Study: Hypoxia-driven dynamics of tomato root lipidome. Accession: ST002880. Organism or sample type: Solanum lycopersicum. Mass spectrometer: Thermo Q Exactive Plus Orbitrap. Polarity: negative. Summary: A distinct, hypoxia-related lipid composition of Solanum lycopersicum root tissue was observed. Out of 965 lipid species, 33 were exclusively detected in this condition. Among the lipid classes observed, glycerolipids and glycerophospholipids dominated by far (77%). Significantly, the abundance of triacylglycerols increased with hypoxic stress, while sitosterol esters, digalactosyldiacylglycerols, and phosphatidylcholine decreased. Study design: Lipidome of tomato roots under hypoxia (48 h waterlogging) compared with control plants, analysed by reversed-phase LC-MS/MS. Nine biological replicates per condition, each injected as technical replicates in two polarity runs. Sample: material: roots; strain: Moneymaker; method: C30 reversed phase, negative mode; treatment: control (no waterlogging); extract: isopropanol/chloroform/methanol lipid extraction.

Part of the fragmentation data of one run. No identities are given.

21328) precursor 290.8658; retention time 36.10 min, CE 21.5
258.8757: 1.000
164.8878: 0.125

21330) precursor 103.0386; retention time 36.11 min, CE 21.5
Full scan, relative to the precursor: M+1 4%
57.0331: 1.000
59.0488: 0.214
103.0387: 0.189
59.0123: 0.053
100.9243: 0.047

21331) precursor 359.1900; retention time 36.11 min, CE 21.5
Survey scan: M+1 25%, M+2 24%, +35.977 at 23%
233.1653: 1.000
112.9843: 0.886
295.1816: 0.491
103.1394: 0.301
319.1123: 0.279
191.9675: 0.278
79.9543: 0.269

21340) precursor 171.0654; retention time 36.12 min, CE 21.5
112.9842: 1.000
127.0752: 0.870
171.0653: 0.597
76.9560: 0.583
74.9605: 0.349
139.8911: 0.121
127.1118: 0.114
102.9557: 0.107
111.0799: 0.105
69.8799: 0.101
154.0504: 0.073
93.0274: 0.073
128.0536: 0.067

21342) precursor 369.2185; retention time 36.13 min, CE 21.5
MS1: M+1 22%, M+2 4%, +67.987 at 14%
295.1819: 1.000
233.1660: 0.590
69.9300: 0.498
232.9867: 0.241
112.9844: 0.062
199.8538: 0.041
59.8878: 0.041

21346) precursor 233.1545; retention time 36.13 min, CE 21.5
233.1524: 1.000
200.9392: 0.261
201.9402: 0.231
138.9988: 0.208
188.9424: 0.070
158.8919: 0.068
112.9843: 0.057
157.8841: 0.053
159.8932: 0.047
200.8657: 0.030
201.8643: 0.021
159.0649: 0.018
83.0486: 0.017
158.8831: 0.017
176.9430: 0.016
137.0029: 0.014
100.9245: 0.013
175.8881: 0.012

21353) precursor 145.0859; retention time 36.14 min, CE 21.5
115.9193: 1.000
100.9321: 0.394
83.0488: 0.380
101.0594: 0.358
145.0859: 0.320
99.0802: 0.204
116.9193: 0.098
127.0393: 0.057

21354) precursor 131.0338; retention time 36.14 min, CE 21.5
87.0437: 1.000
71.0447: 0.657
85.0643: 0.524
131.0336: 0.492
113.9249: 0.280
99.9242: 0.197

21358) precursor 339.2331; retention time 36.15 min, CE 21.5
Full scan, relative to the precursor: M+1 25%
339.2330: 1.000
163.1115: 0.041

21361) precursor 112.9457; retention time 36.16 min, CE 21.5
68.9942: 1.000

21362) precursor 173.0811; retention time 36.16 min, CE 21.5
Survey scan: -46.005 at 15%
173.0810: 1.000
111.0802: 0.634
112.9844: 0.141
70.8872: 0.099
129.0910: 0.074
78.9530: 0.061
59.0123: 0.059
156.8933: 0.052
70.8914: 0.043
127.1120: 0.039
76.9577: 0.036
129.8780: 0.033
129.0547: 0.029
104.9513: 0.026
111.0440: 0.026

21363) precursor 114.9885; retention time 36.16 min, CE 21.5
68.9942: 1.000
99.9243: 0.324
114.9887: 0.104
71.0122: 0.074
97.9297: 0.068

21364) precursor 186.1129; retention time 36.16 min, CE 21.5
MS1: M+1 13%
186.1127: 1.000
125.0959: 0.587
158.8921: 0.235
142.8971: 0.145
99.9247: 0.034
59.0122: 0.027

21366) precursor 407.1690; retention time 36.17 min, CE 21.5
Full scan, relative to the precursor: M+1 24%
112.9843: 1.000
68.9939: 0.098
386.1418: 0.044

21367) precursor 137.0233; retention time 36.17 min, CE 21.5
137.0231: 1.000
93.0332: 0.813
108.0205: 0.244
93.0445: 0.222
74.1013: 0.102

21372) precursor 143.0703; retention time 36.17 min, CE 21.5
113.9250: 1.000
143.0712: 0.792
98.9380: 0.697
59.8933: 0.507
82.0080: 0.436

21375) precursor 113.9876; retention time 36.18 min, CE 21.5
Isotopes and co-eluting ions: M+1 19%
68.9942: 1.000
69.9976: 0.852
113.9877: 0.165
59.0486: 0.049

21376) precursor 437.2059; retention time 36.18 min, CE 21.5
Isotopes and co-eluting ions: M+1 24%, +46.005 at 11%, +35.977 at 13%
112.9842: 1.000
68.9942: 0.095

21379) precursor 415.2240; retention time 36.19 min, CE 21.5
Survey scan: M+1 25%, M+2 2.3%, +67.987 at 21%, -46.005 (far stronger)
213.9121: 1.000
212.9096: 0.975
112.9846: 0.519
341.2035: 0.473
373.1025: 0.458
351.9298: 0.453
81.9216: 0.444
144.9217: 0.425
111.1513: 0.423
130.1539: 0.413

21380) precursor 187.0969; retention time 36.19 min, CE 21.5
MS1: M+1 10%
187.0969: 1.000
125.0959: 0.487
159.8929: 0.257
158.8922: 0.197
143.8979: 0.172
142.8969: 0.138
99.9243: 0.051
126.0997: 0.032
115.9195: 0.028
143.0699: 0.023
116.9268: 0.022
169.0860: 0.022
100.9319: 0.020

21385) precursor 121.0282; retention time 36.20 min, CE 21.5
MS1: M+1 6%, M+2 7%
121.0282: 1.000
94.0284: 0.040
62.9154: 0.021
74.0289: 0.020

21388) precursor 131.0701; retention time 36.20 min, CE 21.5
87.0435: 1.000
131.0701: 0.833
85.0645: 0.435
113.9248: 0.363
99.9246: 0.209
113.0228: 0.153

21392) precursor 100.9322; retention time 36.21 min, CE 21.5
100.9321: 1.000
100.9446: 0.608
100.9245: 0.597
99.9244: 0.384
101.0595: 0.028

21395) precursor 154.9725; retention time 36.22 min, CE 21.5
112.9842: 1.000
60.9856: 0.269
68.9942: 0.168
58.9900: 0.102

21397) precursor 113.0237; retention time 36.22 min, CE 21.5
68.9942: 1.000

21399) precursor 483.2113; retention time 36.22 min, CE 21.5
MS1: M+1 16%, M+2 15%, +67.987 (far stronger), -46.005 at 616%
158.9744: 1.000
112.9845: 0.631
115.9193: 0.384
100.9321: 0.203
371.2210: 0.123
194.9173: 0.121
94.9305: 0.106

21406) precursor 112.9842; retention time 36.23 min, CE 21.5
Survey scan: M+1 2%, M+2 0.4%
68.9942: 1.000
112.9842: 0.087

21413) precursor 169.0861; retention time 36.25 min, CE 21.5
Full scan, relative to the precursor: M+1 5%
125.0958: 1.000
169.0861: 0.427
125.0595: 0.098
71.0488: 0.095
71.0330: 0.084
97.0644: 0.064
71.0289: 0.063

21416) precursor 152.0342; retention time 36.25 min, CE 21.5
152.0342: 1.000
78.9573: 0.061
122.0359: 0.042
93.9949: 0.037
120.8957: 0.035
76.9983: 0.030

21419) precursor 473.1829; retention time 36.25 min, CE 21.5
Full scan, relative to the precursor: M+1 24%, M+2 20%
112.9842: 1.000
68.9942: 0.096
231.7520: 0.041

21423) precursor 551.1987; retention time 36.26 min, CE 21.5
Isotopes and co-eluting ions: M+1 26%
112.9842: 1.000
68.9942: 0.107

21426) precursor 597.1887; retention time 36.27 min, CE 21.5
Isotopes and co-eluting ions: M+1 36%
158.9744: 1.000
115.9193: 0.506
112.9843: 0.179
100.9322: 0.165

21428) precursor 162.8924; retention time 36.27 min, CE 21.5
162.8925: 1.000
118.9912: 0.034
119.0490: 0.023
91.0208: 0.012
69.8807: 0.010
135.0075: 0.010
127.8692: 0.010
138.9464: 0.010

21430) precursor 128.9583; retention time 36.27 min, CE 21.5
85.0281: 1.000
101.0227: 0.400

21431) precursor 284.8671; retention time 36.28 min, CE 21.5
252.8771: 1.000
112.9840: 0.114
158.8895: 0.088

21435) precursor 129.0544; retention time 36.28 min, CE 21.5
69.9654: 1.000
69.9698: 0.759
85.0280: 0.717
101.0228: 0.326
61.9869: 0.216
66.9455: 0.171
129.0545: 0.171

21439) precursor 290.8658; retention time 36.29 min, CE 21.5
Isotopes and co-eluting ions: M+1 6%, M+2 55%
258.8756: 1.000
164.8878: 0.106

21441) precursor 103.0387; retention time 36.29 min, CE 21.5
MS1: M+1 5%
57.0331: 1.000
59.0488: 0.281
103.0383: 0.271
100.9245: 0.067
61.9752: 0.051

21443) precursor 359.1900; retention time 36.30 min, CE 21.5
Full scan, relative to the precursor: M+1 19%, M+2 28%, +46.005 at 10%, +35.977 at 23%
233.1655: 1.000
112.9838: 0.586
295.1819: 0.525
181.0893: 0.252
225.9865: 0.241
81.0601: 0.220
86.9774: 0.213
163.0387: 0.209

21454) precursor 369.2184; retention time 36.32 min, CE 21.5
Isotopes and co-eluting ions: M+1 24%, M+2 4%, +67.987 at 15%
295.1817: 1.000
233.1655: 0.584
69.9302: 0.486
232.9860: 0.234
193.8966: 0.043

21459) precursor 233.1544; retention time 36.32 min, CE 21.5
233.1526: 1.000
201.9402: 0.290
200.9394: 0.268
138.9988: 0.224
159.8927: 0.090
112.9844: 0.080
188.9418: 0.074
157.8845: 0.066
158.8925: 0.055
158.8839: 0.039
200.8657: 0.032
201.8640: 0.026
83.0486: 0.018
137.0031: 0.018
145.9224: 0.017
158.9304: 0.015
100.9244: 0.015
116.9200: 0.014

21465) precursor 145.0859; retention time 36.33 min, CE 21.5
115.9193: 1.000
83.0488: 0.382
100.9321: 0.315
145.0858: 0.297
101.0593: 0.277
99.0799: 0.112
116.9196: 0.099
99.9241: 0.078
116.9274: 0.050

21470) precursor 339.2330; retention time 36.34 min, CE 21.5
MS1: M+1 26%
339.2329: 1.000
163.1116: 0.036

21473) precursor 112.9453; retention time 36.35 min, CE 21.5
68.9942: 1.000

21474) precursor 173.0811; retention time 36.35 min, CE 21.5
173.0809: 1.000
111.0801: 0.485
112.9842: 0.109
59.0123: 0.072
155.8863: 0.070
78.9530: 0.063
129.0904: 0.049
156.8935: 0.049
127.1114: 0.040
86.0571: 0.032
76.9575: 0.030
75.0072: 0.030
129.0535: 0.029
129.8784: 0.028
99.9244: 0.026
158.0094: 0.026
80.0315: 0.025
63.0670: 0.024

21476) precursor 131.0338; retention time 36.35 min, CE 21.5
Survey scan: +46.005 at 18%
87.0436: 1.000
131.0337: 0.466
85.0645: 0.407
113.9250: 0.274
99.0363: 0.131

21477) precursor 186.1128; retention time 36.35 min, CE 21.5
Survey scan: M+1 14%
186.1127: 1.000
125.0959: 0.543
158.8918: 0.242
142.8969: 0.167
70.8912: 0.053
70.8871: 0.050
112.9844: 0.028
99.9246: 0.027

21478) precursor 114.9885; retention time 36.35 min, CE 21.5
68.9943: 1.000
99.9243: 0.338
71.0123: 0.125
114.9887: 0.081
97.9299: 0.059
69.9979: 0.055

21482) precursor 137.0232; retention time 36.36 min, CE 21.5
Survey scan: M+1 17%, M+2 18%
137.0233: 1.000
93.0331: 0.972
93.0443: 0.272
108.0206: 0.226
97.9251: 0.105

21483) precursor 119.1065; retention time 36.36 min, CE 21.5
70.0638: 1.000
61.9866: 0.270
100.9241: 0.179
101.9229: 0.163

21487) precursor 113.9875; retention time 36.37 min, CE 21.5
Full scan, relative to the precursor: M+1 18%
68.9942: 1.000
69.9976: 0.880
113.9875: 0.162
59.0487: 0.061
57.0330: 0.056

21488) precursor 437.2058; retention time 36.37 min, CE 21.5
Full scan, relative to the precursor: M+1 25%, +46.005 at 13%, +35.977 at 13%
112.9842: 1.000
68.9942: 0.094

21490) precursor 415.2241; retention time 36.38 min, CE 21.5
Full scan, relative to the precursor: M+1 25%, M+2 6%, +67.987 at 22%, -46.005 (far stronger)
212.9101: 1.000
213.9104: 0.779
241.9135: 0.767
192.1814: 0.578
112.9846: 0.555
173.0273: 0.467
104.9463: 0.451

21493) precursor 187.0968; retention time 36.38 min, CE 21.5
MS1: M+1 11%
187.0969: 1.000
125.0958: 0.478
159.8929: 0.240
143.8978: 0.190
158.8920: 0.184
142.8971: 0.129
99.9244: 0.048
115.9192: 0.036
143.0707: 0.033
59.0123: 0.026
143.1067: 0.025
116.9272: 0.025
126.0991: 0.025
169.0860: 0.022

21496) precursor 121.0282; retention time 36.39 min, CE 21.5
121.0281: 1.000
70.6668: 0.150
94.0284: 0.046
60.4067: 0.025
102.3293: 0.023
50.1087: 0.021
63.5962: 0.020
63.4560: 0.019

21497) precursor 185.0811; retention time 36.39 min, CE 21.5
156.8937: 1.000
140.8986: 0.604
141.0910: 0.444
185.0809: 0.321
125.0957: 0.141
123.0803: 0.053

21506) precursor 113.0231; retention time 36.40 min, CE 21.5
68.9942: 1.000

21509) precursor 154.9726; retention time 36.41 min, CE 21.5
112.9842: 1.000
60.9856: 0.271
68.9942: 0.189
58.9899: 0.115

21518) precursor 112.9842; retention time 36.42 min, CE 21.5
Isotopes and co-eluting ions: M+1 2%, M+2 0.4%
68.9942: 1.000
112.9842: 0.098

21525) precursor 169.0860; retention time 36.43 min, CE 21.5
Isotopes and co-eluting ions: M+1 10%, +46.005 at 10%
125.0958: 1.000
169.0861: 0.382
71.0486: 0.059
125.0593: 0.049
97.0641: 0.041

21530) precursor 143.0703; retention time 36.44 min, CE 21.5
113.9247: 1.000
134.9693: 0.892
92.0201: 0.832
137.1484: 0.748

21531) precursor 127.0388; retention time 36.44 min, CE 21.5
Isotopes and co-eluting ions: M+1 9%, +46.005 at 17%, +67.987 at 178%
70.8558: 1.000
83.0486: 0.740
127.0387: 0.512
87.5443: 0.214
66.3707: 0.212
115.5787: 0.200
102.6278: 0.194
68.4442: 0.192
116.2691: 0.179

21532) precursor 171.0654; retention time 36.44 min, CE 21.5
112.9843: 1.000
127.0751: 0.886
76.9560: 0.534
171.0657: 0.528
74.9604: 0.346
102.9557: 0.162
127.1115: 0.116
109.0646: 0.109
103.9778: 0.090
99.0069: 0.076
143.8775: 0.072

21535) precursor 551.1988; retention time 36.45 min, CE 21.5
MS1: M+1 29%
112.9842: 1.000
68.9942: 0.117

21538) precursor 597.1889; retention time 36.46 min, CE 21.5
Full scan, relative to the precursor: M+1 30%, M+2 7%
158.9745: 1.000
115.9193: 0.455
100.9322: 0.218
70.0681: 0.202
112.9843: 0.194
70.0642: 0.046

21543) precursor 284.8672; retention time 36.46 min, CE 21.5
252.8771: 1.000
112.9843: 0.112
158.8896: 0.111

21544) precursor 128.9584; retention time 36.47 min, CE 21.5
85.0280: 1.000
101.0228: 0.461
110.1150: 0.233
57.0239: 0.232
107.0996: 0.223

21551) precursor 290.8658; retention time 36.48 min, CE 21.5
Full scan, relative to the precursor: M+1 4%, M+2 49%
258.8757: 1.000
164.8882: 0.119

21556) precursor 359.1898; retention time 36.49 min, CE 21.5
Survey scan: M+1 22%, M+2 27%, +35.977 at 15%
233.1660: 1.000
112.9840: 0.759
295.1815: 0.461
359.1871: 0.331
144.9015: 0.241
193.0935: 0.239

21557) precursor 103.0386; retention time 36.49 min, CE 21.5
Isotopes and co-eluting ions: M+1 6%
57.0331: 1.000
103.0388: 0.240
59.0487: 0.211

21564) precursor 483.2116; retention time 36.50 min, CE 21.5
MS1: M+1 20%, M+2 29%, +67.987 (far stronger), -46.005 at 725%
158.9743: 1.000
112.9844: 0.655
115.9195: 0.389
100.9322: 0.201
390.6633: 0.163
158.9633: 0.157
137.0340: 0.149

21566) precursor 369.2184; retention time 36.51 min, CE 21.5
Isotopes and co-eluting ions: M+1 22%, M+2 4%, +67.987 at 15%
295.1813: 1.000
233.1655: 0.658
69.9305: 0.506
232.9861: 0.159
112.9839: 0.048
138.9983: 0.044
139.1708: 0.044
109.0423: 0.043
175.1665: 0.043
217.2614: 0.040

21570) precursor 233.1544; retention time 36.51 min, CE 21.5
233.1521: 1.000
200.9395: 0.304
201.9403: 0.299
138.9987: 0.240
159.8928: 0.095
112.9843: 0.076
157.8843: 0.074
188.9418: 0.073
158.8923: 0.052
158.8840: 0.044
200.8652: 0.036
201.8647: 0.028
176.9410: 0.022
159.0651: 0.016
97.0639: 0.014
137.0030: 0.014
120.0805: 0.014
174.8868: 0.013

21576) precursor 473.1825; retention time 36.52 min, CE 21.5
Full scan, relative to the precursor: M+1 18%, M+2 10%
112.9842: 1.000
70.9983: 0.201
68.9942: 0.101
403.7693: 0.042
373.6915: 0.042
